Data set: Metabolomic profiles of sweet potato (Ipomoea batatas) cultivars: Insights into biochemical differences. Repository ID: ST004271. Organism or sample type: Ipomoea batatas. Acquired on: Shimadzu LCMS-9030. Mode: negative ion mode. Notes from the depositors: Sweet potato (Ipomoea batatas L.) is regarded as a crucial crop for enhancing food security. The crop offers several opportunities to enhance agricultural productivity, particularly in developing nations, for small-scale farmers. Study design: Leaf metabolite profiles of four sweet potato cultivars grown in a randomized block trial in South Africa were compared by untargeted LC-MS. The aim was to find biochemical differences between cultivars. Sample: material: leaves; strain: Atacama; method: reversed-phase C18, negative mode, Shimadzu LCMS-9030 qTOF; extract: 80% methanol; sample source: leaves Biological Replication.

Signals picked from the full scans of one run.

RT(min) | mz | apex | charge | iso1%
6.29 | 712.642 | 1.4e3 | - | -
6.29 | 720.222 | 1.3e3 | - | -
6.29 | 713.429 | 1.3e3 | - | -
6.29 | 715.712 | 1.3e3 | - | -
6.29 | 712.927 | 1.3e3 | 3 | 128
6.29 | 718.776 | 1.2e3 | - | -
6.29 | 825.331 | 2.0e3 | - | -
6.29 | 676.230 | 1.9e3 | - | -
6.29 | 721.070 | 1.4e3 | - | -
6.29 | 716.262 | 1.2e3 | - | -
6.29 | 676.975 | 1.2e3 | - | -
6.29 | 841.326 | 3.6e3 | 1 | 40
6.29 | 721.107 | 1.2e3 | - | -
6.29 | 718.712 | 1.1e3 | - | -
6.29 | 675.526 | 1.1e3 | - | -
6.30 | 723.795 | 3.0e3 | - | -
6.30 | 726.376 | 1.8e3 | - | -
6.30 | 724.668 | 1.5e3 | - | -
6.30 | 711.791 | 1.4e3 | - | -
6.30 | 921.360 | 1.4e3 | - | -
6.30 | 971.473 | 1.2e3 | - | -
6.30 | 716.195 | 1.0e3 | - | -
6.30 | 777.287 | 2.5e3 | - | -
6.30 | 753.220 | 2.0e3 | 1 | 62
6.30 | 539.255 | 1.7e3 | 1 | 31
6.30 | 715.530 | 1.1e3 | - | -
6.30 | 715.792 | 1.1e3 | - | -
6.31 | 775.344 | 3.8e3 | - | -
6.31 | 723.530 | 2.6e3 | - | -
6.31 | 547.271 | 1.7e3 | - | -
6.31 | 687.338 | 1.6e3 | 1 | 40
6.31 | 295.228 | 1.3e3 | - | -
6.31 | 715.146 | 1.2e3 | - | -
6.31 | 711.529 | 1.1e3 | - | -
6.31 | 795.303 | 1.6e3 | - | -
6.31 | 397.048 | 1.6e3 | - | -
6.31 | 712.128 | 1.3e3 | - | -
6.31 | 717.240 | 1.2e3 | - | -
6.31 | 718.688 | 1.2e3 | - | -
6.31 | 714.286 | 1.1e3 | - | -
6.32 | 721.299 | 1.9e3 | - | -
6.32 | 765.357 | 1.3e3 | - | -
6.32 | 712.181 | 1.2e3 | - | -
6.32 | 973.523 | 3.4e3 | - | -
6.32 | 545.298 | 1.4e3 | - | -
6.32 | 712.428 | 1.1e3 | - | -
6.33 | 714.248 | 2.0e3 | 1 | 72
6.33 | 721.276 | 2.8e3 | - | -
6.33 | 974.526 | 1.7e3 | - | -
6.33 | 577.709 | 1.6e3 | - | -
6.33 | 675.448 | 1.5e3 | - | -
6.33 | 721.181 | 1.3e3 | - | -
6.34 | 723.768 | 1.3e3 | - | -
6.34 | 724.269 | 3.7e3 | - | -
6.34 | 723.289 | 3.5e3 | - | -
6.34 | 721.230 | 1.8e3 | - | -
6.34 | 725.537 | 1.0e3 | - | -
6.35 | 724.520 | 2.4e3 | - | -
6.35 | 575.164 | 2.0e3 | 2 | 77
6.35 | 711.426 | 1.6e3 | - | -
6.35 | 579.574 | 1.4e3 | - | -
6.35 | 574.935 | 1.3e3 | - | -
6.35 | 576.821 | 1.1e3 | - | -
6.35 | 718.000 | 1.1e3 | - | -
6.35 | 675.304 | 1.0e3 | - | -
6.35 | 576.766 | 1.0e3 | - | -
6.35 | 579.884 | 3.2e3 | - | -
6.35 | 297.153 | 3.9e3 | - | -
6.35 | 578.506 | 3.8e3 | - | -
6.35 | 578.426 | 3.4e3 | - | -
6.35 | 576.856 | 2.1e3 | - | -
6.35 | 676.207 | 1.5e3 | - | -
6.36 | 576.936 | 2.3e3 | - | -
6.36 | 594.932 | 1.9e3 | - | -
6.36 | 575.395 | 1.3e3 | 2 | 109
6.36 | 574.485 | 1.2e3 | - | -
6.36 | 578.566 | 3.0e3 | - | -
6.36 | 580.003 | 2.7e3 | - | -
6.36 | 574.421 | 1.9e3 | - | -
6.36 | 576.223 | 1.6e3 | - | -
6.36 | 675.440 | 1.4e3 | - | -
6.36 | 575.808 | 1.3e3 | - | -
6.36 | 575.527 | 1.2e3 | - | -
6.36 | 574.966 | 1.2e3 | 3 | 73
6.37 | 722.438 | 2.9e3 | - | -
6.37 | 593.166 | 1.9e3 | - | -
6.37 | 675.450 | 1.7e3 | - | -
6.37 | 718.197 | 1.6e3 | - | -
6.37 | 594.900 | 1.4e3 | - | -
6.37 | 397.048 | 1.2e3 | - | -
6.37 | 580.226 | 1.2e3 | - | -
6.37 | 581.956 | 1.1e3 | - | -
6.37 | 578.761 | 3.9e3 | - | -
6.37 | 579.973 | 3.6e3 | 2 | 62
6.37 | 579.475 | 2.5e3 | - | -
6.37 | 580.398 | 2.5e3 | - | -
6.37 | 574.737 | 1.7e3 | - | -
6.37 | 576.119 | 1.2e3 | - | -
6.37 | 576.473 | 1.1e3 | - | -
6.37 | 721.207 | 1.1e3 | - | -
6.37 | 594.961 | 1.5e3 | - | -
6.37 | 593.730 | 1.5e3 | - | -
6.37 | 579.323 | 1.3e3 | - | -
6.37 | 576.736 | 1.2e3 | - | -
6.38 | 578.478 | 3.1e3 | - | -
6.38 | 580.136 | 3.0e3 | 3 | 76
6.38 | 576.840 | 2.8e3 | - | -
6.38 | 594.991 | 1.7e3 | - | -
6.38 | 574.890 | 1.6e3 | 3 | 53
6.38 | 277.154 | 1.4e3 | - | -
6.38 | 572.267 | 1.0e3 | - | -
6.38 | 575.386 | 1.5e3 | - | -
6.38 | 580.631 | 1.3e3 | - | -
6.38 | 574.328 | 1.2e3 | - | -
6.38 | 594.037 | 1.1e3 | - | -
6.38 | 581.477 | 1.1e3 | - | -
6.38 | 723.538 | 1.1e3 | - | -
6.38 | 580.730 | 1.0e3 | - | -
6.39 | 576.897 | 3.1e3 | - | -
6.39 | 575.011 | 1.7e3 | 3 | 86
6.39 | 574.813 | 1.4e3 | - | -
6.39 | 593.993 | 1.4e3 | - | -
6.39 | 675.467 | 1.2e3 | - | -
6.39 | 574.092 | 1.2e3 | - | -
6.39 | 574.856 | 1.2e3 | - | -
6.39 | 573.159 | 1.2e3 | - | -
6.39 | 595.017 | 1.2e3 | - | -
6.39 | 723.517 | 1.1e3 | - | -
6.39 | 580.062 | 2.8e3 | 1 | 56
6.39 | 593.865 | 1.7e3 | - | -
6.39 | 581.123 | 1.2e3 | 2 | 92
6.39 | 595.084 | 1.2e3 | - | -
6.39 | 593.985 | 1.1e3 | - | -
6.39 | 573.021 | 1.1e3 | - | -
6.39 | 575.126 | 1.1e3 | 3 | 138
6.39 | 578.589 | 3.3e3 | - | -
6.39 | 579.391 | 2.4e3 | - | -
6.39 | 581.093 | 1.5e3 | 1 | 55
6.39 | 593.780 | 1.4e3 | - | -
6.39 | 800.227 | 1.4e3 | - | -
6.39 | 575.668 | 1.3e3 | - | -
6.39 | 594.438 | 1.2e3 | - | -
6.39 | 573.653 | 1.0e3 | - | -
6.40 | 579.801 | 2.5e3 | 1 | 43
6.40 | 576.674 | 1.5e3 | - | -
6.40 | 594.726 | 1.2e3 | - | -
6.40 | 576.408 | 1.1e3 | - | -
6.40 | 724.109 | 1.1e3 | - | -
6.40 | 578.619 | 3.9e3 | 1 | 35
6.40 | 579.771 | 1.9e3 | - | -
6.40 | 576.065 | 1.5e3 | - | -
6.40 | 676.188 | 1.4e3 | - | -
6.40 | 721.875 | 1.3e3 | - | -
6.40 | 678.198 | 1.3e3 | - | -
6.40 | 593.959 | 1.1e3 | - | -
6.40 | 581.851 | 1.1e3 | - | -
6.41 | 722.456 | 3.2e3 | - | -
6.41 | 580.974 | 3.2e3 | - | -
6.41 | 576.262 | 2.2e3 | - | -
6.41 | 593.832 | 1.6e3 | - | -
6.41 | 573.068 | 1.6e3 | - | -
6.41 | 593.949 | 1.3e3 | - | -
6.41 | 718.139 | 1.3e3 | - | -
6.41 | 573.544 | 1.2e3 | - | -
6.41 | 582.072 | 1.1e3 | - | -
6.41 | 578.702 | 4.4e3 | - | -
6.41 | 594.894 | 2.0e3 | 2 | 55
6.41 | 580.548 | 1.9e3 | - | -
6.41 | 574.624 | 1.8e3 | - | -
6.41 | 574.304 | 1.7e3 | 2 | 75
6.41 | 721.227 | 1.3e3 | - | -
6.41 | 573.836 | 1.2e3 | - | -
6.41 | 582.007 | 1.2e3 | 1 | 54
6.41 | 576.483 | 1.1e3 | - | -
6.41 | 715.243 | 1.1e3 | - | -
6.41 | 574.664 | 1.1e3 | - | -
6.41 | 574.834 | 1.8e3 | 3 | 103
6.41 | 593.850 | 1.5e3 | - | -
6.41 | 595.048 | 1.1e3 | 3 | 98
6.41 | 594.758 | 1.1e3 | - | -
6.41 | 582.256 | 1.0e3 | 3 | 67
6.42 | 579.509 | 2.3e3 | - | -
6.42 | 576.858 | 1.5e3 | - | -
6.42 | 576.758 | 1.5e3 | - | -
6.42 | 576.182 | 1.4e3 | - | -
6.42 | 529.293 | 1.3e3 | - | -
6.42 | 581.588 | 1.3e3 | 1 | 54
6.42 | 573.597 | 1.1e3 | - | -
6.42 | 576.094 | 1.1e3 | - | -
6.42 | 579.444 | 2.7e3 | - | -
6.42 | 574.403 | 2.3e3 | - | -
6.42 | 580.512 | 2.0e3 | - | -
6.42 | 576.821 | 1.8e3 | - | -
6.42 | 579.574 | 1.7e3 | - | -
6.42 | 573.401 | 1.6e3 | - | -
6.43 | 579.217 | 3.8e3 | - | -
6.43 | 593.160 | 3.6e3 | - | -
6.43 | 593.194 | 2.2e3 | - | -
6.43 | 723.161 | 2.1e3 | - | -
6.43 | 574.776 | 1.7e3 | - | -
6.43 | 594.902 | 1.5e3 | - | -
6.43 | 593.096 | 1.5e3 | - | -
6.43 | 572.834 | 1.5e3 | 2 | 68
6.43 | 580.583 | 1.4e3 | - | -
6.43 | 574.943 | 1.4e3 | - | -
6.43 | 576.554 | 1.1e3 | - | -
6.43 | 573.952 | 1.0e3 | - | -
6.43 | 579.912 | 3.7e3 | - | -
6.43 | 579.835 | 3.1e3 | - | -
6.43 | 581.974 | 1.3e3 | - | -
6.43 | 575.419 | 1.1e3 | - | -
6.43 | 576.009 | 1.1e3 | 2 | 86
6.43 | 580.434 | 2.4e3 | - | -
6.43 | 579.706 | 1.4e3 | - | -
6.43 | 576.059 | 1.4e3 | - | -
6.43 | 594.848 | 1.4e3 | 2 | 61
6.43 | 574.110 | 1.3e3 | - | -
6.44 | 579.054 | 4.3e3 | - | -
6.44 | 580.030 | 3.0e3 | - | -
6.44 | 693.200 | 2.5e3 | - | -
6.44 | 593.875 | 1.9e3 | 1 | 47
6.44 | 593.812 | 1.3e3 | - | -
6.44 | 575.339 | 1.2e3 | - | -
6.44 | 719.201 | 1.0e3 | - | -
6.44 | 579.542 | 2.3e3 | - | -
6.44 | 580.894 | 2.0e3 | - | -
6.44 | 576.829 | 2.0e3 | - | -
6.44 | 574.870 | 2.0e3 | - | -
6.44 | 574.248 | 1.3e3 | 3 | 159
6.44 | 576.436 | 1.3e3 | - | -
6.44 | 595.934 | 1.1e3 | - | -
6.45 | 580.927 | 1.8e3 | - | -
6.45 | 679.197 | 1.4e3 | - | -
6.45 | 574.371 | 1.2e3 | - | -
6.45 | 581.553 | 1.2e3 | - | -
6.45 | 565.270 | 3.3e3 | - | -
6.45 | 593.200 | 3.1e3 | 1 | 34
6.45 | 677.196 | 2.4e3 | - | -
6.45 | 579.623 | 1.0e3 | - | -
6.45 | 697.367 | 3.3e3 | - | -
6.45 | 783.231 | 2.3e3 | - | -
6.45 | 581.004 | 1.9e3 | - | -
6.45 | 819.184 | 1.5e3 | 1 | 72
6.45 | 576.253 | 1.4e3 | - | -
6.45 | 575.629 | 1.3e3 | - | -
6.46 | 593.165 | 2.2e3 | - | -
6.46 | 574.634 | 1.6e3 | - | -
6.46 | 663.267 | 1.2e3 | - | -
6.46 | 578.425 | 3.1e3 | - | -
6.46 | 574.487 | 1.8e3 | - | -
6.47 | 713.244 | 4.4e3 | - | -
6.47 | 580.097 | 3.2e3 | - | -
6.47 | 594.391 | 1.2e3 | - | -
6.47 | 729.247 | 1.2e3 | - | -
6.47 | 595.122 | 1.1e3 | - | -
6.47 | 559.970 | 1.8e3 | - | -
6.47 | 575.663 | 1.8e3 | - | -
6.47 | 575.165 | 1.4e3 | - | -
6.47 | 405.277 | 1.2e3 | - | -
6.47 | 719.205 | 1.1e3 | - | -
6.47 | 312.206 | 2.7e3 | - | -
6.47 | 576.928 | 2.3e3 | - | -
6.47 | 725.207 | 2.2e3 | 1 | 49
6.47 | 637.227 | 1.8e3 | - | -
6.47 | 577.516 | 1.8e3 | - | -
6.47 | 638.173 | 1.8e3 | - | -
6.47 | 576.132 | 1.6e3 | - | -
6.47 | 572.280 | 1.6e3 | - | -
6.47 | 784.233 | 1.3e3 | - | -
6.47 | 674.150 | 1.3e3 | - | -
6.47 | 676.149 | 1.2e3 | - | -
6.47 | 310.177 | 1.2e3 | - | -
6.47 | 574.652 | 1.1e3 | - | -
6.48 | 577.627 | 3.6e3 | - | -
6.48 | 579.186 | 2.7e3 | - | -
6.48 | 698.371 | 1.7e3 | - | -
6.48 | 575.525 | 1.4e3 | - | -
6.48 | 576.066 | 1.4e3 | - | -
6.48 | 576.013 | 1.1e3 | - | -
6.48 | 578.395 | 2.5e3 | - | -
6.48 | 576.172 | 1.1e3 | - | -
6.49 | 578.647 | 3.0e3 | - | -
6.49 | 579.739 | 1.7e3 | - | -
6.49 | 574.470 | 1.5e3 | - | -
6.49 | 561.873 | 1.2e3 | - | -
6.49 | 556.270 | 1.1e3 | - | -
6.49 | 576.901 | 2.8e3 | - | -
6.49 | 578.673 | 2.4e3 | - | -
6.49 | 580.844 | 1.8e3 | - | -
6.49 | 574.842 | 1.6e3 | - | -
6.49 | 594.895 | 1.2e3 | - | -
6.49 | 574.186 | 2.1e3 | - | -
6.49 | 579.325 | 1.6e3 | - | -
6.49 | 574.961 | 1.4e3 | - | -
6.49 | 566.275 | 1.3e3 | - | -
6.49 | 640.170 | 1.2e3 | - | -
6.50 | 559.952 | 2.8e3 | - | -
6.50 | 559.899 | 2.6e3 | - | -
6.50 | 697.229 | 2.6e3 | - | -
6.50 | 576.851 | 2.1e3 | - | -
6.50 | 581.030 | 1.7e3 | - | -
6.50 | 574.591 | 1.2e3 | - | -
6.50 | 574.109 | 1.2e3 | - | -
6.50 | 560.111 | 2.9e3 | - | -
6.50 | 575.188 | 2.7e3 | - | -
6.50 | 561.069 | 2.5e3 | - | -
6.50 | 569.275 | 2.4e3 | - | -
6.50 | 574.189 | 1.8e3 | - | -
6.50 | 573.483 | 1.3e3 | - | -
6.50 | 681.236 | 1.2e3 | - | -
6.51 | 635.229 | 3.7e3 | - | -
6.51 | 576.786 | 2.1e3 | - | -
6.51 | 562.462 | 1.5e3 | - | -
6.51 | 593.224 | 1.2e3 | - | -
6.51 | 576.889 | 1.1e3 | - | -
6.51 | 551.405 | 1.1e3 | - | -
6.51 | 560.841 | 3.9e3 | 1 | 33
6.51 | 560.166 | 2.4e3 | 3 | 52
6.51 | 574.722 | 1.6e3 | - | -
6.51 | 556.642 | 1.5e3 | - | -
6.51 | 576.951 | 1.3e3 | - | -
6.51 | 574.930 | 1.0e3 | - | -
6.51 | 406.261 | 4.3e3 | 1 | 34
6.51 | 574.565 | 1.4e3 | - | -
6.51 | 551.358 | 1.1e3 | - | -
6.51 | 560.587 | 1.1e3 | - | -
6.51 | 574.614 | 1.0e3 | - | -
6.52 | 559.439 | 4.2e3 | - | -
6.52 | 559.866 | 4.1e3 | 3 | 56
6.52 | 560.922 | 3.7e3 | - | -
6.52 | 560.032 | 3.6e3 | 2 | 48
6.52 | 559.497 | 3.5e3 | 2 | 71
6.52 | 559.983 | 3.2e3 | - | -
6.52 | 579.886 | 2.2e3 | - | -
6.52 | 561.897 | 2.1e3 | - | -
6.52 | 574.970 | 1.9e3 | - | -
6.52 | 560.557 | 1.6e3 | - | -
6.52 | 636.232 | 1.3e3 | - | -
6.52 | 576.198 | 1.3e3 | 3 | 104
6.52 | 561.583 | 1.0e3 | - | -
6.52 | 560.247 | 2.1e3 | - | -
6.52 | 559.666 | 1.8e3 | 3 | 140
6.52 | 602.197 | 1.5e3 | - | -
6.53 | 559.929 | 3.0e3 | - | -
6.53 | 559.781 | 2.6e3 | - | -
6.53 | 503.298 | 2.1e3 | 1 | 43
6.53 | 279.164 | 1.8e3 | - | -
6.53 | 560.614 | 1.2e3 | - | -
6.53 | 503.243 | 3.1e3 | 1 | 32
6.53 | 559.694 | 3.0e3 | 2 | 76
6.53 | 501.145 | 1.9e3 | - | -
6.54 | 560.781 | 1.6e3 | - | -
6.54 | 781.232 | 1.2e3 | - | -
6.54 | 559.725 | 2.6e3 | 2 | 77
6.54 | 559.224 | 1.5e3 | 3 | 63
6.54 | 579.185 | 2.8e3 | - | -
6.54 | 724.484 | 1.5e3 | - | -
6.55 | 476.269 | 2.8e3 | - | -
6.55 | 579.840 | 2.3e3 | - | -
6.56 | 688.235 | 2.0e3 | - | -
6.56 | 577.832 | 3.1e3 | - | -
6.56 | 724.471 | 1.6e3 | - | -
6.56 | 364.250 | 3.8e3 | - | -
6.56 | 737.226 | 1.3e3 | 1 | 54
6.56 | 774.378 | 1.2e3 | - | -
6.56 | 594.989 | 1.1e3 | - | -
6.56 | 136.892 | 1.0e3 | - | -
6.57 | 577.606 | 1.3e3 | - | -
6.57 | 727.393 | 1.2e3 | - | -
6.57 | 687.232 | 3.8e3 | - | -
6.57 | 579.417 | 2.9e3 | - | -
6.57 | 576.171 | 1.9e3 | - | -
6.57 | 595.019 | 1.5e3 | - | -
6.58 | 593.185 | 2.0e3 | - | -
6.58 | 557.297 | 1.4e3 | - | -
6.58 | 578.450 | 1.2e3 | - | -
6.58 | 725.248 | 1.1e3 | - | -
6.58 | 689.235 | 1.3e3 | - | -
6.58 | 560.021 | 1.8e3 | - | -
6.58 | 542.252 | 1.7e3 | - | -
6.58 | 579.915 | 1.5e3 | - | -
6.58 | 740.373 | 1.5e3 | 1 | 39
6.58 | 593.979 | 1.2e3 | - | -
6.59 | 559.922 | 1.6e3 | - | -
6.59 | 662.265 | 2.7e3 | 1 | 45
6.59 | 679.383 | 2.1e3 | - | -
6.60 | 574.632 | 1.3e3 | - | -
6.60 | 724.293 | 1.1e3 | - | -
6.60 | 277.153 | 2.0e3 | - | -
6.60 | 593.098 | 1.3e3 | - | -
6.60 | 724.534 | 1.2e3 | - | -
6.61 | 561.428 | 1.3e3 | - | -
6.61 | 554.902 | 1.1e3 | - | -
6.61 | 578.182 | 1.9e3 | - | -
6.61 | 577.721 | 1.3e3 | - | -
6.61 | 578.009 | 2.7e3 | - | -
6.61 | 561.977 | 1.9e3 | - | -
6.61 | 560.669 | 1.2e3 | - | -
6.61 | 562.112 | 1.2e3 | - | -
6.61 | 562.500 | 1.1e3 | - | -
